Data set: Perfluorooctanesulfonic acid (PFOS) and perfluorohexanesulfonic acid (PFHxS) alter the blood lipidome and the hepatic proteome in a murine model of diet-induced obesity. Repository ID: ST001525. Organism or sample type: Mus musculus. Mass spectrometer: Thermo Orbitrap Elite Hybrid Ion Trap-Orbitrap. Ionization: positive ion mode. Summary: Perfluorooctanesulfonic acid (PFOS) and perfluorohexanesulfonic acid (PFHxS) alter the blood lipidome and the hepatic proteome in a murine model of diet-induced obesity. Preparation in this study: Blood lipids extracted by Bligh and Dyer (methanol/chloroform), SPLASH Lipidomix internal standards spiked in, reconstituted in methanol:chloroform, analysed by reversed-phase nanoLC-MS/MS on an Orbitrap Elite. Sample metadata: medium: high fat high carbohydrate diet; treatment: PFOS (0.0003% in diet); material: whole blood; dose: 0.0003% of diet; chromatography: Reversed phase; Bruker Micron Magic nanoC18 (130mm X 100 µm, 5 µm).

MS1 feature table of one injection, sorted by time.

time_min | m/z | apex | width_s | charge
35.13 | 1133.649 | 3.8e3 | 65 | 1
35.13 | 663.384 | 3.7e3 | 36 | -
35.13 | 677.394 | 3.7e3 | 54 | 2
35.13 | 625.393 | 3.5e3 | 44 | 2
35.13 | 743.495 | 3.4e3 | 108 | -
35.13 | 726.945 | 3.3e3 | 25 | 2
35.13 | 707.410 | 3.3e3 | 28 | -
35.13 | 748.958 | 2.8e3 | 17 | 2
35.13 | 759.950 | 2.8e3 | 20 | 2
35.13 | 735.459 | 2.7e3 | 20 | 2
35.13 | 1177.675 | 2.7e3 | 85 | -
35.13 | 572.855 | 2.6e3 | 22 | -
35.13 | 740.414 | 2.5e3 | 27 | -
35.13 | 597.346 | 2.5e3 | 25 | -
35.13 | 655.350 | 2.3e3 | 22 | -
35.13 | 1155.631 | 2.2e3 | 30 | -
35.13 | 371.228 | 2.1e3 | 26 | -
35.13 | 1106.650 | 1.9e3 | 23 | -
35.13 | 720.406 | 1.9e3 | 32 | -
35.18 | 715.923 | 7.0e3 | 25 | 2
35.18 | 671.897 | 6.8e3 | 30 | 2
35.18 | 403.280 | 6.6e3 | 16 | -
35.18 | 718.432 | 4.9e3 | 28 | 2
35.18 | 569.313 | 4.1e3 | 180 | -
35.18 | 737.937 | 4.1e3 | 30 | 2
35.18 | 713.445 | 3.9e3 | 30 | 2
35.18 | 375.201 | 3.8e3 | 108 | -
35.18 | 456.358 | 3.6e3 | 15 | -
35.18 | 655.380 | 3.5e3 | 65 | 2
35.18 | 757.971 | 3.3e3 | 82 | -
35.18 | 571.344 | 3.3e3 | 94 | -
35.18 | 1111.605 | 3.3e3 | 47 | -
35.18 | 654.441 | 2.8e3 | 184 | -
35.18 | 729.422 | 2.5e3 | 17 | -
35.18 | 521.256 | 2.3e3 | 177 | -
35.18 | 1062.624 | 2.2e3 | 17 | -
35.18 | 699.908 | 2.1e3 | 20 | -
35.18 | 438.239 | 2.0e3 | 43 | -
35.18 | 702.954 | 2.0e3 | 38 | -
35.18 | 787.980 | 1.7e3 | 61 | -
35.18 | 365.266 | 1.6e3 | 15 | -
35.22 | 613.338 | 3.4e3 | 145 | -
35.22 | 463.253 | 3.3e3 | 103 | -
35.22 | 526.291 | 2.7e3 | 143 | -
35.22 | 779.984 | 2.4e3 | 138 | -
35.22 | 740.946 | 2.4e3 | 20 | -
35.22 | 721.420 | 2.3e3 | 32 | -
35.22 | 782.462 | 2.3e3 | 35 | -
35.22 | 519.313 | 2.0e3 | 10 | -
35.25 | 489.105 | 1.0e4 | 141 | -
35.25 | 507.363 | 8.8e3 | 177 | -
35.25 | 398.066 | 3.7e3 | 11 | -
35.25 | 563.338 | 2.0e3 | 72 | -
35.25 | 563.089 | 1.8e3 | 53 | -
35.30 | 554.175 | 1.4e4 | 150 | 1
35.30 | 537.148 | 2.3e3 | 48 | -
35.30 | 793.481 | 1.7e3 | 16 | -
35.34 | 573.089 | 4.1e3 | 13 | -
35.34 | 736.459 | 2.5e3 | 175 | -
35.34 | 699.469 | 2.4e3 | 187 | -
35.34 | 415.087 | 2.3e3 | 123 | -
35.34 | 636.128 | 2.1e3 | 57 | -
35.34 | 648.378 | 2.1e3 | 63 | -
35.34 | 735.441 | 2.0e3 | 23 | -
35.34 | 658.928 | 1.7e3 | 22 | -
35.34 | 703.454 | 1.6e3 | 8 | -
35.38 | 533.097 | 2.8e4 | 16 | 1
35.38 | 742.493 | 8.2e3 | 184 | -
35.38 | 551.107 | 5.3e3 | 13 | -
35.38 | 579.103 | 1.7e3 | 27 | -
35.38 | 433.292 | 1.5e3 | 18 | -
35.40 | 628.193 | 2.2e4 | 77 | 1
35.40 | 621.416 | 2.6e3 | 13 | -
35.40 | 703.211 | 1.9e3 | 50 | -
35.40 | 760.198 | 1.3e3 | 19 | -
35.43 | 425.157 | 1.8e4 | 10 | -
35.43 | 592.340 | 1.7e3 | 13 | -
35.45 | 562.128 | 1.2e4 | 99 | -
35.45 | 359.069 | 2.1e3 | 49 | -
35.45 | 391.209 | 1.6e3 | 21 | -
35.52 | 385.274 | 2.5e3 | 48 | -
35.52 | 634.391 | 2.2e3 | 30 | -
35.52 | 514.819 | 2.0e3 | 26 | -
35.52 | 741.978 | 1.8e3 | 33 | -
35.52 | 647.891 | 1.5e3 | 15 | -
35.55 | 384.098 | 8.6e3 | 10 | -
35.55 | 680.941 | 2.3e3 | 17 | -
35.55 | 367.245 | 2.0e3 | 12 | -
35.55 | 490.107 | 1.3e3 | 18 | -
35.59 | 563.125 | 4.0e3 | 81 | -
35.59 | 575.103 | 3.2e3 | 91 | -
35.59 | 649.121 | 2.3e3 | 42 | -
35.59 | 481.816 | 1.9e3 | 30 | -
35.59 | 419.240 | 1.8e3 | 72 | -
35.59 | 592.874 | 1.6e3 | 22 | -
35.59 | 401.287 | 1.6e3 | 31 | -
35.59 | 746.933 | 1.6e3 | 23 | -
35.59 | 371.240 | 1.5e3 | 19 | -
35.59 | 788.482 | 1.3e3 | 19 | -
35.64 | 359.101 | 8.7e3 | 10 | -
35.64 | 637.145 | 3.3e3 | 42 | -
35.64 | 355.245 | 2.5e3 | 180 | -
35.64 | 526.376 | 2.1e3 | 107 | -
35.64 | 427.118 | 1.9e3 | 26 | -
35.64 | 393.084 | 1.9e3 | 12 | -
35.64 | 713.929 | 1.3e3 | 21 | -
35.69 | 361.234 | 1.1e4 | 159 | -
35.69 | 387.155 | 2.6e3 | 12 | -
35.72 | 353.230 | 4.0e3 | 17 | -
35.72 | 736.431 | 3.2e3 | 191 | -
35.72 | 359.050 | 2.9e3 | 9 | -
35.72 | 747.526 | 1.7e3 | 28 | -
35.72 | 403.963 | 1.6e3 | 27 | -
35.72 | 631.412 | 1.5e3 | 10 | -
35.76 | 780.457 | 2.8e3 | 126 | -
35.76 | 421.256 | 2.4e3 | 26 | -
35.76 | 699.411 | 1.7e3 | 14 | -
35.76 | 891.474 | 1.6e3 | 29 | -
35.80 | 515.281 | 5.1e3 | 16 | -
35.80 | 407.233 | 2.6e3 | 109 | -
35.87 | 603.333 | 2.8e4 | 16 | 1
35.87 | 647.359 | 2.8e4 | 16 | 1
35.87 | 691.385 | 2.7e4 | 16 | 1
35.87 | 365.277 | 1.8e4 | 16 | -
35.87 | 653.333 | 1.7e4 | 107 | 1
35.87 | 697.359 | 1.5e4 | 107 | 1
35.87 | 559.307 | 1.4e4 | 13 | 1
35.87 | 686.429 | 1.2e4 | 16 | -
35.87 | 609.307 | 1.1e4 | 107 | 1
35.87 | 741.385 | 1.1e4 | 103 | 1
35.87 | 642.403 | 9.1e3 | 11 | -
35.87 | 669.402 | 7.6e3 | 28 | -
35.87 | 587.326 | 6.5e3 | 103 | 1
35.87 | 785.411 | 6.1e3 | 107 | 1
35.87 | 625.377 | 5.8e3 | 16 | -
35.87 | 565.281 | 5.0e3 | 167 | -
35.87 | 829.437 | 3.7e3 | 107 | -
35.87 | 598.377 | 3.5e3 | 18 | -
35.87 | 720.406 | 2.3e3 | 54 | -
35.87 | 873.464 | 2.2e3 | 127 | -
35.95 | 735.411 | 2.4e4 | 16 | 1
35.95 | 730.456 | 1.7e4 | 16 | 1
35.95 | 779.437 | 1.6e4 | 19 | 1
35.95 | 423.228 | 1.3e4 | 13 | 2
35.95 | 445.241 | 1.2e4 | 13 | 2
35.95 | 823.463 | 9.6e3 | 13 | -
35.95 | 401.214 | 9.3e3 | 16 | -
35.95 | 818.507 | 8.7e3 | 16 | -
35.95 | 713.429 | 7.8e3 | 32 | -
35.95 | 467.253 | 6.7e3 | 13 | -
35.95 | 862.533 | 5.2e3 | 18 | -
35.95 | 757.455 | 4.9e3 | 22 | -
35.95 | 489.266 | 4.3e3 | 23 | -
35.95 | 442.763 | 3.5e3 | 20 | -
36.02 | 768.536 | 1.1e4 | 15 | -
36.02 | 431.261 | 4.9e3 | 22 | -
36.02 | 382.208 | 2.5e3 | 19 | -
36.08 | 414.215 | 1.4e4 | 17 | -
36.08 | 358.248 | 1.0e4 | 13 | -
36.08 | 607.364 | 7.1e3 | 13 | -
36.08 | 421.317 | 6.1e3 | 17 | -
36.08 | 563.338 | 5.9e3 | 13 | -
36.08 | 519.312 | 4.3e3 | 17 | -
36.08 | 475.287 | 4.0e3 | 17 | -
36.08 | 739.442 | 3.7e3 | 13 | -
36.12 | 651.390 | 7.4e3 | 13 | -
36.12 | 646.434 | 6.2e3 | 13 | -
36.12 | 695.416 | 5.8e3 | 13 | -
36.12 | 690.461 | 5.7e3 | 13 | -
36.12 | 602.409 | 4.6e3 | 13 | -
36.12 | 734.487 | 4.5e3 | 13 | -
36.12 | 657.365 | 3.1e3 | 148 | -
36.12 | 778.513 | 2.7e3 | 13 | -
36.12 | 701.390 | 1.9e3 | 70 | -
36.16 | 616.175 | 6.1e3 | 19 | 1
36.21 | 350.988 | 1.3e4 | 14 | -
36.21 | 542.323 | 3.8e3 | 60 | -
36.21 | 496.339 | 3.5e3 | 203 | -
36.21 | 389.230 | 3.0e3 | 67 | -
36.21 | 429.747 | 2.3e3 | 50 | -
36.21 | 611.877 | 2.3e3 | 14 | -
36.21 | 385.274 | 2.1e3 | 74 | -
36.21 | 592.341 | 2.0e3 | 16 | -
36.27 | 703.422 | 1.5e4 | 62 | 1
36.27 | 554.175 | 1.2e4 | 74 | -
36.27 | 659.396 | 1.1e4 | 62 | 1
36.27 | 791.474 | 1.1e4 | 65 | -
36.27 | 463.130 | 9.9e3 | 68 | 1
36.27 | 393.298 | 7.7e3 | 43 | -
36.27 | 405.261 | 7.7e3 | 57 | -
36.27 | 421.233 | 7.2e3 | 74 | -
36.27 | 615.370 | 6.8e3 | 34 | 1
36.27 | 495.285 | 5.2e3 | 34 | 2
36.27 | 702.498 | 4.8e3 | 81 | 1
36.27 | 381.101 | 4.1e3 | 60 | -
36.27 | 836.503 | 3.2e3 | 83 | -
36.27 | 487.324 | 3.2e3 | 67 | -
36.27 | 468.145 | 2.6e3 | 189 | -
36.27 | 382.283 | 2.5e3 | 165 | -
36.27 | 375.214 | 2.1e3 | 46 | -
36.27 | 365.266 | 2.0e3 | 19 | -
36.27 | 677.363 | 1.8e3 | 35 | -
36.27 | 763.445 | 1.7e3 | 19 | -
36.27 | 369.337 | 1.7e3 | 14 | -
36.27 | 789.617 | 1.7e3 | 18 | -
36.27 | 708.486 | 1.7e3 | 31 | -
36.27 | 747.527 | 1.7e3 | 22 | -
36.32 | 365.284 | 4.8e3 | 68 | -
36.32 | 399.272 | 4.7e3 | 43 | -
36.32 | 633.890 | 3.5e3 | 28 | -
36.32 | 556.173 | 3.2e3 | 74 | -
36.32 | 473.774 | 2.9e3 | 95 | -
36.32 | 790.552 | 2.8e3 | 83 | -
36.32 | 357.260 | 2.4e3 | 118 | -
36.32 | 514.820 | 2.3e3 | 19 | -
36.32 | 880.529 | 2.2e3 | 149 | -
36.32 | 664.461 | 2.1e3 | 107 | -
36.32 | 648.378 | 1.9e3 | 13 | -
36.32 | 669.919 | 1.8e3 | 19 | 2
36.32 | 443.334 | 1.8e3 | 58 | -
36.32 | 426.292 | 1.8e3 | 13 | -
36.32 | 397.275 | 1.7e3 | 31 | -
36.36 | 698.467 | 5.2e3 | 83 | -
36.36 | 658.472 | 3.8e3 | 84 | 1
36.36 | 1004.242 | 2.9e3 | 18 | 1
36.36 | 373.219 | 2.6e3 | 9 | -
36.36 | 918.597 | 2.6e3 | 83 | -
36.36 | 620.435 | 2.4e3 | 87 | -
36.36 | 518.322 | 2.4e3 | 42 | -
36.36 | 371.240 | 2.0e3 | 22 | -
36.36 | 539.309 | 1.9e3 | 69 | -
36.36 | 600.885 | 1.8e3 | 11 | -
36.36 | 649.122 | 1.8e3 | 16 | -
36.36 | 706.536 | 1.8e3 | 19 | -
36.39 | 451.259 | 5.5e3 | 84 | 2
36.39 | 707.453 | 5.1e3 | 84 | 1
36.39 | 792.477 | 5.0e3 | 70 | -
36.39 | 635.128 | 4.9e3 | 175 | 1
36.39 | 874.571 | 4.6e3 | 87 | -
36.39 | 623.154 | 4.4e3 | 13 | -
36.39 | 787.522 | 3.8e3 | 74 | -
36.39 | 401.021 | 2.4e3 | 136 | -
36.39 | 537.148 | 2.3e3 | 34 | -
36.39 | 675.940 | 2.0e3 | 29 | -
36.39 | 765.153 | 2.0e3 | 13 | -
36.39 | 415.254 | 1.9e3 | 49 | -
36.39 | 655.351 | 1.8e3 | 22 | -
36.39 | 714.447 | 1.7e3 | 24 | -
36.42 | 747.448 | 1.5e4 | 70 | 1
36.42 | 381.280 | 1.2e4 | 70 | -
36.42 | 835.501 | 7.3e3 | 81 | -
36.42 | 478.329 | 5.7e3 | 177 | -
36.42 | 360.323 | 5.6e3 | 91 | -
36.42 | 375.201 | 4.1e3 | 60 | -
36.42 | 443.298 | 3.4e3 | 169 | -
36.42 | 614.446 | 3.0e3 | 70 | -
36.42 | 622.407 | 3.0e3 | 204 | -
36.42 | 923.552 | 2.3e3 | 60 | -
36.42 | 399.308 | 2.1e3 | 69 | -
36.42 | 675.393 | 2.1e3 | 31 | -
36.42 | 425.267 | 2.0e3 | 123 | -
36.42 | 634.391 | 1.9e3 | 30 | -
36.42 | 704.209 | 1.7e3 | 22 | -
36.48 | 746.524 | 4.1e3 | 84 | -
36.48 | 531.350 | 3.1e3 | 149 | -
36.48 | 666.378 | 2.8e3 | 41 | -
36.48 | 556.679 | 2.5e3 | 22 | -
36.48 | 399.057 | 2.5e3 | 76 | -
36.48 | 795.505 | 2.4e3 | 124 | -
36.48 | 367.300 | 2.2e3 | 62 | -
36.48 | 704.577 | 2.1e3 | 131 | -
36.48 | 653.411 | 2.1e3 | 41 | -
36.48 | 576.409 | 1.8e3 | 29 | -
36.48 | 393.261 | 1.7e3 | 52 | -
36.48 | 694.910 | 1.7e3 | 28 | -
36.48 | 520.339 | 1.6e3 | 19 | -
36.53 | 471.308 | 4.0e3 | 17 | -
36.53 | 401.287 | 2.2e3 | 80 | -
36.53 | 664.430 | 2.1e3 | 123 | -
36.53 | 710.905 | 2.1e3 | 25 | -
36.53 | 688.894 | 2.0e3 | 21 | -
36.64 | 461.212 | 2.1e4 | 11 | 1
36.64 | 389.305 | 1.9e3 | 31 | -
36.72 | 352.340 | 2.5e4 | 78 | -
36.72 | 688.422 | 6.9e3 | 31 | 2
36.72 | 710.435 | 5.9e3 | 27 | 2
36.72 | 666.409 | 5.6e3 | 36 | 2
36.72 | 732.448 | 4.0e3 | 25 | 2
36.72 | 622.383 | 3.9e3 | 39 | 2
36.72 | 600.369 | 3.1e3 | 34 | -
36.72 | 688.391 | 3.1e3 | 41 | -
36.72 | 445.292 | 2.7e3 | 52 | -
36.72 | 685.914 | 2.7e3 | 34 | -
36.72 | 663.901 | 2.5e3 | 38 | 2
36.72 | 578.356 | 2.5e3 | 14 | -
36.72 | 674.921 | 2.5e3 | 27 | -
36.72 | 707.927 | 2.4e3 | 41 | 2
36.72 | 710.404 | 2.3e3 | 41 | -
36.72 | 825.467 | 2.2e3 | 66 | -
36.72 | 644.365 | 2.2e3 | 16 | -
36.72 | 666.880 | 2.1e3 | 22 | -
36.72 | 652.909 | 1.9e3 | 17 | -
36.72 | 751.953 | 1.8e3 | 25 | 2
36.72 | 696.936 | 1.8e3 | 19 | -
36.77 | 644.396 | 5.0e3 | 31 | 2
36.77 | 358.227 | 4.6e3 | 36 | -
36.77 | 703.573 | 4.5e3 | 175 | -
36.77 | 751.479 | 3.8e3 | 87 | -
36.77 | 729.939 | 2.8e3 | 43 | -
36.77 | 371.162 | 2.6e3 | 93 | -
36.77 | 669.417 | 1.8e3 | 45 | -
36.77 | 393.308 | 1.7e3 | 33 | -
36.84 | 429.218 | 1.8e4 | 148 | 1
36.84 | 782.567 | 1.1e4 | 198 | -
36.84 | 387.272 | 7.9e3 | 16 | -
36.84 | 385.292 | 6.0e3 | 66 | -
36.84 | 429.318 | 5.4e3 | 60 | -
36.84 | 473.039 | 3.5e3 | 85 | -
36.84 | 473.345 | 3.0e3 | 63 | -
36.84 | 476.275 | 2.2e3 | 22 | -
36.84 | 789.619 | 2.1e3 | 180 | -
36.84 | 629.549 | 2.0e3 | 101 | -
36.84 | 407.201 | 1.9e3 | 86 | -
36.84 | 704.209 | 1.6e3 | 50 | -
36.92 | 759.571 | 8.3e3 | 195 | -
36.92 | 409.115 | 5.5e3 | 141 | -
36.92 | 785.587 | 3.4e3 | 209 | -
36.92 | 485.360 | 2.9e3 | 155 | -
36.92 | 714.447 | 1.5e3 | 26 | -
36.98 | 469.081 | 2.6e4 | 177 | 1
36.98 | 373.256 | 1.9e4 | 16 | -
36.98 | 381.261 | 9.7e3 | 21 | -
36.98 | 417.282 | 9.7e3 | 16 | -
36.98 | 753.612 | 6.7e3 | 190 | -
36.98 | 391.245 | 4.1e3 | 70 | -
36.98 | 762.590 | 3.8e3 | 198 | -
36.98 | 454.293 | 2.7e3 | 51 | -
36.98 | 611.877 | 1.9e3 | 41 | -
36.98 | 397.078 | 1.6e3 | 37 | -
37.03 | 545.079 | 3.3e3 | 202 | -
37.03 | 478.213 | 2.1e3 | 46 | -
37.03 | 655.315 | 2.0e3 | 70 | -
37.03 | 813.683 | 1.9e3 | 28 | -
37.08 | 471.060 | 3.2e3 | 207 | -
37.08 | 653.426 | 1.9e3 | 50 | -
37.12 | 783.571 | 5.2e3 | 204 | -
37.12 | 780.551 | 3.2e3 | 198 | -
37.12 | 756.551 | 3.0e3 | 187 | -
37.12 | 419.030 | 2.2e3 | 101 | -
37.12 | 766.972 | 1.5e3 | 29 | -
37.12 | 608.392 | 1.3e3 | 14 | -
37.17 | 365.230 | 3.5e3 | 68 | -
37.17 | 467.159 | 1.8e3 | 22 | -
37.17 | 420.992 | 1.7e3 | 64 | -
37.19 | 489.070 | 1.3e4 | 69 | 1
37.19 | 399.123 | 1.2e4 | 12 | -
37.19 | 811.602 | 2.4e3 | 178 | -
37.19 | 713.945 | 1.9e3 | 33 | -
37.19 | 623.502 | 1.6e3 | 41 | -
37.19 | 733.967 | 1.5e3 | 23 | -
37.25 | 427.118 | 1.9e4 | 14 | 1
37.25 | 599.267 | 1.7e4 | 9 | -
37.25 | 691.932 | 1.7e3 | 18 | -
37.28 | 694.410 | 2.5e3 | 25 | -
37.28 | 722.946 | 2.1e3 | 39 | -
37.28 | 786.005 | 2.0e3 | 62 | -
37.28 | 832.007 | 1.5e3 | 21 | -
37.32 | 570.329 | 1.5e3 | 18 | -
37.32 | 566.069 | 1.5e3 | 19 | -
37.35 | 455.120 | 3.9e3 | 88 | -
37.35 | 681.398 | 1.8e3 | 33 | -
37.35 | 760.448 | 1.6e3 | 18 | -
37.35 | 706.537 | 1.6e3 | 59 | -
37.43 | 675.940 | 2.2e3 | 37 | -
37.43 | 417.040 | 1.9e3 | 21 | -
37.43 | 463.254 | 1.6e3 | 19 | -
37.46 | 813.683 | 1.8e3 | 42 | -
37.46 | 512.989 | 1.7e3 | 45 | -
37.49 | 777.231 | 1.6e3 | 14 | -
37.60 | 361.025 | 1.6e4 | 60 | 1
37.60 | 353.041 | 7.6e3 | 23 | -
37.60 | 403.981 | 2.1e3 | 65 | -
37.66 | 603.264 | 9.6e3 | 11 | -
37.66 | 450.298 | 2.5e3 | 18 | -
37.70 | 784.584 | 6.8e3 | 202 | -
37.70 | 754.615 | 3.0e3 | 195 | -
37.70 | 761.485 | 1.5e3 | 31 | -
37.76 | 734.568 | 2.2e4 | 198 | 1
37.76 | 786.600 | 7.4e3 | 202 | -
37.76 | 763.431 | 7.3e3 | 89 | -
37.76 | 694.441 | 6.6e3 | 135 | -
37.76 | 480.308 | 4.7e3 | 52 | -
37.76 | 808.585 | 2.4e3 | 204 | -
37.76 | 805.009 | 2.0e3 | 19 | -
37.76 | 534.637 | 1.7e3 | 19 | -
37.81 | 758.568 | 1.8e4 | 198 | -
37.81 | 357.278 | 1.5e4 | 15 | -
37.81 | 675.379 | 1.3e4 | 84 | 1
37.81 | 415.282 | 8.9e3 | 13 | -
37.81 | 685.303 | 7.8e3 | 10 | -
